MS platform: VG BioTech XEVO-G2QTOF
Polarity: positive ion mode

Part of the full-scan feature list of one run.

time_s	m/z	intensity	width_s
719	138.090	1.8e2	13
719	184.986	1.7e2	5
719	158.114	1.6e2	12
719	281.295	1.5e2	2
720	338.346	4.5e2	4
720	124.089	3.0e2	4
720	565.151	2.4e2	3
720	640.539	2.2e2	5
720	926.611	2.1e2	3
720	728.586	1.9e2	6
720	233.073	1.9e2	9
720	290.144	1.4e2	2
720	751.523	1.9e2	6
720	100.074	1.6e2	5
720	881.572	1.6e2	3
720	222.851	1.1e2	4
721	485.358	4.0e2	4
721	838.589	1.8e2	7
721	573.413	4.6e2	7
721	749.498	3.8e2	5
721	793.560	3.2e2	2
721	198.148	2.0e2	5
721	399.193	1.8e2	10
721	350.184	1.3e2	4
722	596.509	2.9e2	3
722	112.084	2.4e2	6
722	59.060	1.5e2	2
722	838.545	1.3e2	6
722	926.625	1.2e2	4
723	121.060	2.6e2	5
723	207.158	2.1e2	8
723	351.196	3.7e2	7
723	226.180	2.9e2	8
723	565.134	2.2e2	3
723	530.393	1.1e2	7
724	349.178	4.9e2	30
724	130.157	4.0e2	7
724	837.548	2.5e2	3
724	441.327	1.7e2	9
724	112.018	1.6e2	10
724	486.357	1.2e2	6
724	130.122	1.2e2	7
724	236.961	3.7e2	8
724	170.098	2.8e2	4
724	143.126	1.9e2	13
724	136.018	1.6e2	10
724	381.172	1.3e2	12
724	236.137	1.2e2	8
724	409.193	1.2e2	5
724	349.130	1.1e2	5
726	158.118	3.0e2	19
726	182.189	2.4e2	12
726	363.148	2.0e2	12
726	149.027	1.5e2	4
727	86.077	1.7e2	4
727	275.126	1.7e2	10
727	113.107	1.6e2	6
727	132.139	1.6e2	4
727	185.117	1.4e2	8
727	142.102	1.2e2	5
727	171.147	4.2e2	15
727	565.149	3.6e2	13
727	365.172	2.6e2	5
727	200.163	2.4e2	7
727	202.182	2.0e2	7
727	573.404	1.5e2	4
727	337.217	1.3e2	6
728	158.153	1.6e2	6
728	466.320	1.6e2	6
729	467.347	2.8e2	7
729	399.198	1.9e2	13
729	254.154	3.4e2	9
729	351.189	3.0e2	7
729	198.149	2.2e2	4
729	466.353	1.8e2	4
729	226.185	1.6e2	5
729	111.018	1.5e2	6
730	347.185	2.5e2	11
730	122.923	2.1e2	6
730	277.103	1.2e2	6
730	367.195	3.2e2	6
730	363.157	3.1e2	6
730	365.179	3.0e2	10
730	136.022	1.9e2	4
730	202.178	1.6e2	6
730	525.231	1.6e2	6
730	429.000	1.5e2	10
731	102.091	1.5e2	13
731	212.128	1.3e2	2
731	305.095	1.3e2	6
731	367.188	4.2e2	20
731	383.182	2.2e2	3
731	311.125	1.2e2	5
731	251.189	1.1e2	6
732	171.150	4.5e2	3
732	289.147	4.3e2	7
732	233.082	1.9e2	8
732	425.153	1.8e2	6
732	338.332	1.6e2	5
732	429.243	1.4e2	17
732	235.133	1.3e2	7
732	337.211	1.6e2	9
732	465.322	1.4e2	6
732	207.160	1.4e2	6
733	235.184	2.0e2	12
733	114.092	1.4e2	3
735	100.076	2.0e2	20
735	353.214	1.9e2	3
735	200.165	1.3e2	4
735	428.991	1.7e2	4
735	70.066	1.6e2	5
736	187.131	1.6e2	7
736	153.141	3.1e2	5
736	226.185	1.8e2	4
737	170.091	2.0e2	3
737	413.174	1.6e2	6
737	289.143	5.2e2	5
737	236.963	4.4e2	6
737	129.067	1.8e2	4
737	112.017	1.5e2	3
737	139.915	1.4e2	8
737	273.170	1.4e2	9
738	236.143	3.5e2	4
738	354.413	3.0e2	16
738	351.184	2.1e2	6
738	229.137	1.1e2	3
738	351.200	2.3e2	5
739	565.154	3.2e2	2
739	429.238	1.5e2	5
739	275.987	1.5e2	3
739	347.180	1.4e2	11
739	187.126	1.4e2	2
739	321.145	1.2e2	5
739	236.136	1.2e2	6
739	441.263	1.1e2	5
739	233.077	3.1e2	11
739	240.160	2.6e2	13
739	231.098	2.3e2	5
739	413.168	1.4e2	7
739	349.124	1.1e2	5
740	234.963	4.9e2	14
740	236.147	2.1e2	4
740	385.194	1.4e2	7
740	171.151	4.9e2	4
740	367.182	3.4e2	5
740	158.119	2.6e2	8
740	100.080	1.9e2	5
740	399.181	1.5e2	6
740	383.182	1.3e2	6
741	136.021	2.1e2	5
741	525.219	1.5e2	5
743	335.198	5.2e2	9
743	225.169	4.7e2	4
743	351.191	4.5e2	26
743	365.147	1.5e2	6
743	86.079	1.5e2	5
744	363.164	2.0e2	12
744	366.375	1.6e2	4
744	111.018	1.5e2	9
744	245.110	5.1e2	4
744	146.983	3.4e2	3
744	321.129	1.4e2	3
744	275.131	1.4e2	7
744	569.344	1.3e2	4
745	254.158	3.5e2	9
745	363.153	2.7e2	11
745	187.127	2.1e2	3
745	198.147	1.7e2	7
745	191.957	1.4e2	8
745	275.128	1.2e2	6
745	290.146	1.2e2	8
745	338.346	1.3e2	3
745	379.157	1.1e2	4
746	569.360	3.1e2	6
746	129.066	1.7e2	7
747	171.153	3.7e2	4
747	365.172	3.1e2	6
747	383.189	1.6e2	6
747	170.100	1.3e2	3
747	569.370	3.3e2	5
747	354.407	2.7e2	2
747	560.097	2.5e2	4
747	184.987	1.6e2	5
747	102.091	1.4e2	6
748	558.103	4.9e2	8
748	170.096	3.0e2	3
748	236.146	2.5e2	6
748	100.073	2.1e2	6
748	136.018	2.1e2	5
748	200.168	1.9e2	7
748	149.024	1.7e2	8
748	189.958	1.8e2	7
748	179.063	1.2e2	7
749	202.177	1.7e2	15
749	337.210	1.5e2	11
749	381.167	2.6e2	6
749	143.125	1.9e2	8
749	525.229	1.8e2	7
751	367.194	4.4e2	5
751	379.149	2.6e2	4
